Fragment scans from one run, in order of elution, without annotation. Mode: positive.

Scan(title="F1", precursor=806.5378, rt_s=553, mass=[137.0570, 175.1487, 184.0730, 185.0751, 271.2057, 289.2164, 331.2631, 332.2681, 335.2578, 369.2781, 374.3033, 385.2731, 387.2891, 388.2926, 389.2958, 405.2980, 665.5151, 666.5203, 667.5230, 763.4957, 804.5397, 806.5424], intensity=[2, 7, 100, 4, 3, 4, 24, 7, 7, 3, 4, 4, 34, 10, 3, 2, 57, 27, 8, 3, 11, 7])

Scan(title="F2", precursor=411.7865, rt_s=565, mass=[86.0975, 97.1013, 109.1006, 123.0408, 123.0808, 125.0009, 137.0555, 145.1004, 177.0919, 178.0948, 179.1433, 184.0728, 185.0754, 193.0824, 209.0791, 223.0931, 237.1081, 303.2302, 305.2487, 359.2600, 373.3092, 409.2147], intensity=[14, 4, 5, 6, 6, 14, 5, 4, 7, 4, 12, 100, 7, 5, 14, 11, 6, 15, 7, 4, 6, 6])

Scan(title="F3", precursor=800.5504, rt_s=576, mass=[124.9989, 184.0731, 185.0762, 208.1690, 305.2476, 306.2548, 319.2632, 347.2583, 348.2625, 365.2681, 390.2963, 659.5264, 660.5297, 661.5343, 677.5388, 757.5016, 758.5109, 780.5568, 781.5577, 797.5562, 798.5629, 800.5482], intensity=[2, 100, 9, 1, 8, 1, 2, 12, 3, 2, 1, 27, 12, 3, 2, 2, 2, 4, 2, 4, 3, 6])

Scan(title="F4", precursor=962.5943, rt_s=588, mass=[681.3478, 682.3522, 683.3631, 684.3642, 799.5392, 800.5332, 959.5730, 960.5705, 962.5936], intensity=[8, 3, 7, 2, 2, 1, 2, 2, 100])

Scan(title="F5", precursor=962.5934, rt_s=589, mass=[681.3476, 682.3514, 683.3627, 684.3640, 799.5334, 800.5397, 959.5827, 962.5928], intensity=[10, 3, 6, 2, 1, 1, 1, 100])

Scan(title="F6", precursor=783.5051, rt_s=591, mass=[123.0421, 125.0004, 184.0730, 185.0772, 243.2091, 260.2363, 328.3206, 335.2594, 365.3080, 385.2729, 505.2774, 506.2835, 519.2937, 520.2968, 570.5268, 588.5375, 625.5203, 641.5169, 642.5170, 645.5479, 646.5518, 783.5046], intensity=[2, 2, 100, 2, 1, 2, 1, 1, 1, 1, 6, 2, 10, 3, 2, 2, 2, 2, 1, 5, 1, 76])

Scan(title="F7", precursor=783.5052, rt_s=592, mass=[124.9992, 184.0732, 185.0764, 221.1160, 237.1079, 243.2115, 260.2380, 335.2577, 337.2720, 385.2742, 505.2787, 519.2953, 520.2993, 570.5334, 588.5383, 595.4839, 625.5182, 641.5181, 642.5158, 645.5460, 646.5475, 783.5047], intensity=[2, 100, 2, 1, 1, 2, 4, 2, 1, 1, 5, 8, 2, 1, 2, 1, 2, 2, 1, 4, 1, 48])

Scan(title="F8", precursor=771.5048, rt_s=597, mass=[124.9993, 184.0731, 185.0762, 197.0787, 243.0843, 309.2437, 335.2586, 471.2973, 493.2789, 494.2820, 495.2854, 519.2949, 520.2991, 521.3022, 756.5560, 757.5610, 771.5045], intensity=[1, 44, 2, 1, 1, 1, 1, 1, 15, 4, 1, 8, 2, 1, 4, 2, 100])

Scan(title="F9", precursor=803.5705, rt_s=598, mass=[95.0857, 121.1004, 123.0412, 149.1330, 184.0731, 185.0753, 261.2218, 289.2535, 309.2434, 335.2574, 336.2598, 363.2887, 364.2962, 508.2079, 569.4539, 587.4702, 641.5141, 667.5344, 782.5709, 783.5778, 800.5760, 801.5834], intensity=[2, 3, 4, 3, 100, 8, 6, 3, 12, 18, 2, 9, 2, 3, 3, 3, 4, 2, 6, 5, 5, 3])

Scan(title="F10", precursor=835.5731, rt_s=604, mass=[95.0849, 109.1013, 121.1002, 123.1158, 133.1009, 135.1162, 147.1165, 149.1317, 161.1321, 243.2110, 259.2053, 261.2206, 262.2243, 317.2472, 333.2424, 335.2582, 336.2614, 337.2718, 595.4725, 596.4757, 613.4833, 614.4869], intensity=[4, 4, 5, 3, 4, 4, 4, 5, 4, 4, 8, 22, 4, 4, 7, 100, 23, 11, 11, 5, 17, 7])

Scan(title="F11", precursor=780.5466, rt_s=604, mass=[166.1344, 184.0728, 203.1527, 239.2356, 261.2206, 262.2252, 282.2802, 322.2685, 322.7705, 323.2717, 331.2638, 335.2578, 336.2617, 337.2661, 349.2741, 350.2762, 387.2902, 405.3011, 406.3041, 643.5306, 644.5337, 741.5129], intensity=[3, 10, 4, 3, 8, 4, 3, 100, 41, 11, 12, 10, 10, 5, 14, 3, 7, 11, 3, 13, 4, 3])

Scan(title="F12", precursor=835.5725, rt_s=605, mass=[95.0852, 121.1000, 133.1009, 135.1167, 147.1158, 149.1320, 159.1161, 161.1321, 173.1318, 184.0726, 243.2102, 259.2063, 261.2215, 262.2258, 333.2426, 335.2581, 336.2615, 337.2725, 595.4728, 596.4753, 613.4839, 614.4895], intensity=[4, 5, 4, 5, 4, 5, 4, 4, 4, 5, 5, 8, 21, 4, 5, 100, 25, 12, 12, 5, 16, 6])

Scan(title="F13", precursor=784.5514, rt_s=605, mass=[175.1478, 184.0729, 185.0763, 239.2361, 289.2150, 313.2726, 322.2687, 322.7705, 323.2720, 331.2634, 332.2679, 349.2741, 369.2784, 374.3058, 387.2893, 388.2925, 405.3015, 643.5302, 644.5345, 645.5347, 741.5056, 784.5509], intensity=[6, 100, 3, 2, 3, 3, 6, 8, 4, 18, 4, 3, 2, 3, 29, 8, 3, 52, 24, 5, 2, 4])

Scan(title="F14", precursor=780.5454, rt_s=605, mass=[95.0849, 175.1479, 184.0727, 185.0753, 261.2220, 262.2245, 289.2147, 322.2689, 322.7710, 323.2722, 331.2637, 335.2584, 336.2618, 337.2668, 349.2747, 387.2897, 388.2935, 405.3017, 615.4894, 643.5311, 644.5346, 741.5101], intensity=[5, 7, 44, 7, 11, 6, 6, 100, 47, 12, 33, 16, 23, 11, 16, 39, 9, 13, 5, 75, 21, 6])

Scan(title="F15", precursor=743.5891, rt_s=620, mass=[95.0849, 121.1011, 135.1166, 233.2263, 245.2264, 250.2536, 262.2534, 263.2565, 280.2641, 300.2906, 532.5105, 544.5112, 545.5147, 546.5234, 562.5214, 563.5236, 597.4906, 598.4934, 599.4965, 600.5003, 724.5749, 725.5784], intensity=[3, 4, 3, 4, 4, 10, 100, 19, 12, 5, 6, 25, 10, 6, 18, 7, 7, 20, 72, 13, 7, 4])

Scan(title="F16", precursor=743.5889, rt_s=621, mass=[121.1009, 233.2269, 245.2264, 250.2535, 262.2534, 263.2562, 264.2624, 280.2639, 281.2665, 300.2906, 532.5101, 544.5107, 545.5142, 546.5243, 562.5217, 563.5245, 597.4898, 598.4928, 599.4967, 600.4988, 724.5756, 725.5781], intensity=[2, 4, 4, 10, 100, 19, 2, 12, 2, 6, 6, 25, 10, 6, 17, 7, 3, 9, 32, 6, 7, 4])

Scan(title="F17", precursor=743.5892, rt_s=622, mass=[233.2266, 245.2266, 250.2533, 251.2567, 262.2534, 263.2563, 264.2611, 280.2642, 281.2675, 300.2911, 532.5104, 533.5132, 544.5111, 545.5138, 546.5238, 562.5212, 563.5256, 598.4930, 599.4966, 600.4998, 724.5748, 725.5786], intensity=[4, 4, 10, 2, 100, 20, 2, 12, 2, 6, 5, 2, 23, 9, 6, 16, 6, 4, 15, 3, 7, 3])

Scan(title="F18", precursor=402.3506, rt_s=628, mass=[97.0648, 97.1000, 108.0569, 109.0643, 109.1009, 121.0639, 123.0447, 124.0511, 136.0511, 137.0593, 138.0665, 139.0695, 139.1119, 149.0589, 149.0967, 150.0662, 163.0732, 177.0906, 178.0950, 191.1055, 192.1141, 402.3500], intensity=[3, 4, 5, 6, 3, 6, 3, 3, 46, 100, 49, 5, 3, 5, 7, 18, 9, 95, 15, 7, 4, 61])

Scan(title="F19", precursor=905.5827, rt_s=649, mass=[337.2758, 416.3653, 417.3745, 533.2609, 567.2612, 568.2669, 579.2268, 580.2303, 593.2765, 595.2574, 609.2690, 617.5139, 622.0303, 626.2755, 627.2806, 628.2873, 629.2789, 630.2740, 887.5735, 888.5788, 903.5722, 905.5821], intensity=[2, 11, 3, 2, 21, 9, 3, 1, 2, 1, 2, 1, 3, 62, 64, 20, 5, 1, 3, 2, 1, 100])

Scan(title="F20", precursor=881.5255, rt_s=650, mass=[313.2760, 314.2777, 335.2559, 416.3678, 531.2411, 532.2430, 533.2576, 534.2585, 575.5052, 590.2567, 591.2620, 592.2670, 593.2780, 594.2790, 603.2449, 861.4995, 863.5127, 864.5169, 865.5156, 878.4979, 879.5116, 881.5248], intensity=[16, 10, 10, 16, 27, 11, 54, 22, 12, 14, 83, 71, 100, 42, 15, 15, 88, 45, 16, 11, 32, 88])

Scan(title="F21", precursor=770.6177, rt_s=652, mass=[121.1013, 184.0736, 185.0765, 233.2268, 245.2271, 250.2535, 262.2537, 263.2569, 280.2640, 281.2667, 328.3220, 444.4211, 560.5411, 561.5438, 572.5424, 573.5463, 574.5545, 575.5598, 590.5534, 591.5574, 752.6061, 753.6096], intensity=[3, 55, 4, 5, 5, 10, 100, 21, 13, 3, 7, 3, 5, 2, 26, 12, 6, 2, 21, 9, 8, 5])

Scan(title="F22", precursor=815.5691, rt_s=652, mass=[109.1001, 123.1165, 184.0732, 243.2113, 261.2213, 262.2265, 299.0597, 313.2746, 314.2770, 335.2596, 336.2650, 353.3087, 355.0739, 444.4210, 445.4288, 519.2952, 520.2983, 537.3412, 538.3423, 573.4899, 574.4964, 815.5678], intensity=[2, 2, 16, 1, 4, 2, 2, 12, 2, 7, 2, 2, 2, 7, 2, 12, 3, 8, 2, 2, 2, 100])

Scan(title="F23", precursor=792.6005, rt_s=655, mass=[109.1021, 123.0782, 123.1171, 135.1164, 137.1311, 159.1155, 184.0734, 185.0764, 186.0811, 195.0016, 197.0799, 262.2578, 335.2605, 336.2632, 353.3057, 519.2901, 599.5052, 789.5545, 789.6184, 790.5579, 790.6213, 792.5996], intensity=[1, 1, 1, 1, 1, 1, 20, 2, 1, 1, 1, 1, 1, 1, 2, 1, 1, 2, 1, 2, 1, 100])

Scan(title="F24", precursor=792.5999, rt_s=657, mass=[123.0390, 123.1156, 135.1177, 137.0954, 184.0731, 185.0759, 195.0036, 197.0826, 262.2562, 271.1137, 281.1326, 335.2620, 353.3042, 482.3104, 595.4822, 598.5620, 788.6171, 789.5566, 789.6212, 790.5511, 790.6390, 792.5999], intensity=[1, 1, 1, 1, 18, 2, 2, 2, 1, 1, 1, 2, 1, 1, 1, 1, 1, 2, 1, 1, 1, 100])

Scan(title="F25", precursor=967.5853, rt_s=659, mass=[587.2547, 597.2402, 614.2440, 615.2510, 616.2450, 629.2665, 630.2649, 639.2465, 646.2731, 647.2826, 657.2598, 658.2624, 659.2656, 689.2846, 690.2866, 691.2943, 907.5583, 925.5751, 935.5607, 936.5612, 937.5657, 967.5854], intensity=[13, 8, 7, 12, 6, 22, 9, 5, 8, 12, 65, 24, 8, 72, 24, 8, 5, 4, 46, 37, 15, 100])

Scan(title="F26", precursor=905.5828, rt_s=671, mass=[535.2361, 565.2478, 566.2519, 575.2688, 576.2731, 594.2520, 595.2579, 608.2654, 609.2742, 610.2781, 624.2620, 625.2678, 626.2727, 627.2814, 628.2864, 629.2656, 887.5719, 888.5769, 889.5815, 902.5553, 903.5683, 905.5812], intensity=[8, 40, 15, 16, 10, 7, 11, 11, 45, 16, 58, 100, 44, 21, 7, 9, 25, 17, 6, 6, 60, 24])

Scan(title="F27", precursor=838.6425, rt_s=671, mass=[123.0406, 137.0583, 181.0829, 184.0724, 195.1015, 197.0768, 237.1053, 255.1227, 298.2778, 341.3091, 599.5125, 613.4805, 662.6088, 663.6162, 680.6174, 835.6041, 836.6300, 838.6437], intensity=[2, 1, 1, 4, 1, 1, 1, 1, 1, 1, 1, 2, 1, 1, 1, 1, 1, 100])

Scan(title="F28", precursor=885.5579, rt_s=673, mass=[197.0795, 531.2413, 533.2576, 534.2594, 535.2704, 560.2387, 561.2557, 591.2664, 592.2714, 593.2777, 594.2809, 595.2833, 835.5150, 865.5302, 866.5432, 867.5477, 868.5498, 869.5509, 870.5534, 882.5356, 883.5352, 885.5570], intensity=[2, 2, 45, 18, 4, 2, 2, 4, 32, 100, 42, 8, 2, 3, 2, 69, 46, 13, 2, 2, 2, 83])

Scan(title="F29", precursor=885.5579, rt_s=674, mass=[123.0406, 209.0767, 517.2685, 531.2444, 533.2579, 534.2605, 535.2614, 561.2514, 591.2583, 592.2704, 593.2782, 594.2817, 595.2855, 835.5230, 865.5245, 866.5285, 867.5466, 868.5507, 869.5536, 870.5533, 883.5530, 885.5555], intensity=[2, 2, 2, 2, 49, 19, 4, 3, 3, 36, 100, 38, 8, 3, 3, 3, 68, 41, 11, 3, 4, 76])

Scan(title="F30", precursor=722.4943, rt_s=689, mass=[148.9979, 383.1444, 439.2061, 440.2087, 495.2693, 496.2726, 497.2774, 551.3324, 552.3347, 553.3395, 595.4733, 596.4781, 599.5081, 607.3946, 608.3978, 609.4012, 663.4570, 664.4611, 665.4632, 685.4403, 686.4430, 722.4842], intensity=[5, 2, 17, 4, 87, 27, 5, 100, 37, 7, 4, 2, 5, 89, 37, 9, 59, 28, 7, 89, 19, 2])

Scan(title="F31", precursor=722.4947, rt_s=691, mass=[148.9975, 383.1436, 439.2057, 440.2098, 495.2686, 496.2717, 497.2736, 551.3317, 552.3350, 553.3376, 573.4908, 595.4744, 599.5055, 607.3941, 608.3977, 609.4019, 663.4576, 664.4598, 665.4650, 685.4396, 686.4435, 722.4928], intensity=[3, 2, 13, 3, 73, 24, 4, 84, 33, 6, 1, 3, 3, 79, 33, 6, 49, 20, 6, 100, 24, 1])

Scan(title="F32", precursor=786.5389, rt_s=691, mass=[122.0961, 123.0419, 123.0953, 124.0865, 125.0638, 125.0885, 184.0737, 195.0027, 209.0787, 237.1108, 369.1840, 439.2061, 495.2685, 496.2715, 551.3328, 552.3334, 599.4995, 607.3940, 608.4020, 609.3992, 663.4565, 664.4623], intensity=[82, 6, 8, 100, 5, 11, 21, 7, 6, 7, 6, 6, 31, 11, 43, 15, 7, 45, 20, 6, 32, 19])

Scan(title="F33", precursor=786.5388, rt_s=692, mass=[122.0963, 123.0415, 123.0951, 124.0863, 125.0877, 128.1063, 184.0731, 195.0007, 195.0986, 197.0793, 381.1899, 439.2073, 495.2719, 496.2727, 551.3324, 552.3344, 599.5043, 607.3940, 608.3970, 609.4010, 663.4582, 664.4633], intensity=[71, 4, 11, 100, 9, 5, 14, 5, 4, 4, 4, 6, 31, 7, 37, 13, 5, 39, 18, 4, 32, 16])

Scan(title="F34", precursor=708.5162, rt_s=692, mass=[123.0422, 137.0563, 177.0906, 181.0825, 193.0829, 195.0986, 209.0800, 237.1107, 323.1493, 381.1906, 439.2080, 495.2694, 496.2720, 497.2772, 551.3303, 552.3355, 607.3947, 608.3970, 609.4016, 663.4576, 664.4595, 665.4634], intensity=[7, 5, 5, 10, 8, 8, 7, 11, 6, 6, 22, 77, 22, 6, 100, 39, 97, 48, 7, 86, 41, 12])

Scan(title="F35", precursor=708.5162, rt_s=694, mass=[123.0414, 179.1047, 195.0974, 209.0779, 237.1079, 253.1057, 295.1520, 311.1465, 323.1441, 329.1555, 349.1978, 421.2297, 439.2012, 495.2685, 496.2774, 551.3290, 552.3323, 607.3947, 608.3974, 609.4001, 663.4564, 664.4575], intensity=[14, 9, 9, 15, 10, 8, 11, 10, 10, 9, 9, 10, 19, 68, 28, 97, 25, 100, 31, 10, 76, 29])

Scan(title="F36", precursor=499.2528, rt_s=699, mass=[106.0654, 123.0415, 123.0798, 137.0573, 179.0685, 181.0836, 183.0638, 193.0838, 195.0989, 197.0790, 209.0784, 223.0947, 235.1304, 237.1095, 251.1270, 253.1065, 255.1219, 267.1221, 293.1376, 295.1509, 497.2448, 497.2683], intensity=[46, 100, 21, 35, 33, 25, 21, 21, 41, 45, 43, 22, 24, 81, 28, 31, 31, 26, 21, 34, 24, 29])

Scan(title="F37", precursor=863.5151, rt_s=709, mass=[137.0566, 151.1115, 181.0821, 193.0838, 195.1001, 209.0768, 271.1109, 347.1867, 381.1818, 507.3328, 546.2599, 589.2474, 591.2631, 592.2651, 593.2653, 860.6619, 861.5109, 863.5157], intensity=[4, 2, 3, 4, 3, 2, 2, 3, 4, 3, 3, 4, 75, 31, 9, 3, 5, 100])

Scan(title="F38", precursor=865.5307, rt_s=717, mass=[123.0411, 137.0582, 211.0944, 221.1189, 237.1084, 267.1210, 459.2178, 519.2407, 520.2442, 531.2408, 532.2518, 533.2567, 534.2581, 535.2627, 590.2526, 591.2615, 592.2684, 593.2773, 594.2801, 595.2809, 863.5147, 865.5308], intensity=[2, 2, 3, 1, 2, 1, 1, 2, 2, 9, 4, 41, 16, 2, 6, 20, 42, 92, 37, 9, 15, 100])

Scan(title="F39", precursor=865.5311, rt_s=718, mass=[123.0412, 197.0771, 237.1095, 415.1971, 459.2158, 519.2490, 520.2427, 531.2430, 532.2460, 533.2579, 534.2607, 535.2629, 561.2503, 590.2570, 591.2637, 592.2695, 593.2787, 594.2815, 595.2824, 596.2858, 863.5099, 865.5314], intensity=[2, 2, 1, 1, 2, 1, 1, 11, 4, 41, 14, 3, 2, 6, 20, 42, 95, 36, 8, 1, 16, 100])

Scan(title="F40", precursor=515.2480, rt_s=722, mass=[121.0612, 123.0412, 137.0563, 164.0811, 179.0696, 179.1046, 181.0836, 193.0823, 195.1006, 197.0782, 209.0793, 223.0986, 235.1304, 237.1111, 251.1237, 253.1071, 255.1210, 267.1221, 271.1131, 283.1169, 325.1638, 513.2670], intensity=[22, 100, 23, 17, 22, 17, 42, 22, 25, 60, 50, 24, 23, 61, 26, 40, 33, 38, 22, 19, 21, 39])

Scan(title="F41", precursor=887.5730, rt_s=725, mass=[123.0406, 195.1021, 197.0788, 237.1099, 253.1032, 295.1516, 311.1480, 415.1946, 459.2245, 515.2484, 575.2778, 592.2714, 593.2778, 594.2779, 607.2513, 608.2645, 609.2753, 610.2708, 827.5507, 828.5540, 885.5566, 887.5734], intensity=[2, 1, 1, 1, 1, 1, 1, 1, 1, 1, 2, 1, 2, 1, 1, 2, 3, 1, 3, 2, 2, 100])

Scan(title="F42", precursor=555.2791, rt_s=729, mass=[121.0628, 123.0415, 137.0574, 177.0882, 179.0669, 181.0836, 193.0836, 195.0992, 197.0799, 209.0782, 221.1150, 223.0937, 237.1104, 251.0901, 251.1263, 253.1419, 283.1171, 293.1362, 295.1160, 295.1515, 311.1468, 553.2922], intensity=[32, 100, 24, 38, 39, 53, 52, 27, 38, 49, 27, 28, 95, 23, 35, 27, 26, 22, 35, 42, 52, 38])

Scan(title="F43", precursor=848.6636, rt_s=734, mass=[123.0419, 137.0569, 181.0830, 197.0779, 211.0922, 221.1124, 223.0942, 237.1089, 255.1268, 271.1132, 283.1144, 295.1531, 311.1462, 385.1862, 403.1963, 415.1942, 441.2079, 443.2232, 453.2164, 459.2214, 845.4203, 848.6619], intensity=[5, 3, 2, 3, 3, 2, 3, 3, 3, 2, 2, 2, 3, 2, 2, 2, 2, 2, 2, 2, 3, 100])

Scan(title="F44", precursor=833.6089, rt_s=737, mass=[123.0413, 137.0567, 179.0688, 181.0843, 193.0831, 195.0979, 197.0794, 209.0776, 211.0967, 223.0973, 237.1093, 253.1069, 255.1217, 269.1346, 271.1166, 381.1820, 385.1815, 415.1965, 439.2314, 441.2137, 459.2267, 833.6089], intensity=[5, 3, 2, 3, 2, 2, 4, 3, 3, 2, 4, 2, 3, 2, 3, 2, 3, 2, 2, 2, 2, 100])

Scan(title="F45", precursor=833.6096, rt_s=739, mass=[123.0416, 137.0556, 181.0814, 193.0828, 197.0781, 209.0777, 211.0939, 221.1154, 237.1084, 253.1068, 267.1215, 271.1143, 295.1513, 309.1347, 325.1625, 335.1882, 357.1576, 401.1794, 415.1979, 443.2303, 455.2286, 833.6094], intensity=[3, 4, 2, 3, 3, 3, 2, 4, 4, 3, 4, 3, 4, 2, 3, 3, 2, 3, 2, 3, 3, 100])

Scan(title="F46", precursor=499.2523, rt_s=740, mass=[106.0647, 107.0671, 123.0417, 137.0578, 177.0878, 179.0680, 181.0833, 193.0832, 195.0999, 197.0779, 209.0776, 223.0915, 235.1321, 237.1101, 251.1288, 253.1059, 255.1191, 267.1201, 293.1350, 295.1519, 497.2729, 499.2558], intensity=[100, 4, 18, 7, 5, 7, 8, 5, 7, 6, 7, 4, 5, 12, 4, 5, 5, 4, 5, 5, 4, 5])

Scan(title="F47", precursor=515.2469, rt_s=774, mass=[121.0615, 123.0406, 137.0576, 163.0716, 179.0689, 181.0822, 193.0827, 195.0987, 197.0780, 209.0786, 223.0933, 235.1311, 237.1097, 239.0899, 251.1266, 267.1183, 283.1171, 295.1524, 307.1510, 311.1484, 325.1677, 513.2680], intensity=[26, 100, 79, 24, 30, 64, 38, 40, 64, 54, 23, 25, 59, 27, 25, 47, 21, 26, 24, 29, 29, 23])

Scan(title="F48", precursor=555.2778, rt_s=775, mass=[123.0409, 137.0573, 179.0664, 181.0823, 193.0845, 195.1004, 197.0786, 209.0774, 223.0961, 235.1320, 237.1082, 253.1043, 265.1044, 268.3001, 277.1405, 295.1168, 295.1519, 307.1497, 309.1679, 311.1475, 553.2934, 555.2780], intensity=[100, 33, 43, 55, 28, 38, 35, 57, 42, 29, 74, 29, 32, 32, 24, 30, 58, 25, 32, 32, 27, 25])

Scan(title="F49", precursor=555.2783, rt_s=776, mass=[105.0691, 106.0645, 123.0409, 137.0562, 177.0877, 181.0823, 193.0811, 195.0990, 197.0774, 209.0780, 223.0936, 235.1312, 237.1085, 251.1266, 267.1188, 268.2976, 293.1368, 295.1155, 295.1507, 309.1306, 311.1466, 553.2936], intensity=[24, 35, 100, 48, 22, 54, 24, 39, 54, 64, 28, 25, 76, 40, 31, 24, 22, 29, 46, 27, 48, 34])

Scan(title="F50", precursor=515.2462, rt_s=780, mass=[123.0411, 137.0562, 177.0857, 179.0671, 181.0830, 183.0635, 193.0820, 195.0997, 197.0777, 209.0782, 211.0935, 223.0937, 237.1092, 251.1256, 253.1030, 267.1208, 269.1358, 283.1128, 295.1511, 309.1646, 325.1588, 513.2692], intensity=[100, 57, 22, 37, 57, 21, 32, 52, 64, 53, 20, 20, 78, 24, 25, 36, 23, 26, 25, 23, 20, 29])

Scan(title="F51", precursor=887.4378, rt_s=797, mass=[313.2744, 314.9604, 331.1551, 333.1512, 334.1542, 335.1572, 467.1414, 469.1438, 470.1461, 471.1508, 507.1780, 573.4872, 574.4908, 599.5073, 609.2154, 610.2098, 611.2158, 631.2010, 645.4147, 646.4246, 725.3861, 887.4337], intensity=[13, 4, 9, 100, 19, 6, 5, 38, 12, 3, 5, 21, 10, 3, 4, 4, 5, 3, 7, 3, 4, 3])

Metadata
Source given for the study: food metagenome
Instrument: maXis
Sample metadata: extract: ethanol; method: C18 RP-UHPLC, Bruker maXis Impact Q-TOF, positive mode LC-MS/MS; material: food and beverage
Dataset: Global Foodomics dataset 3500
Repository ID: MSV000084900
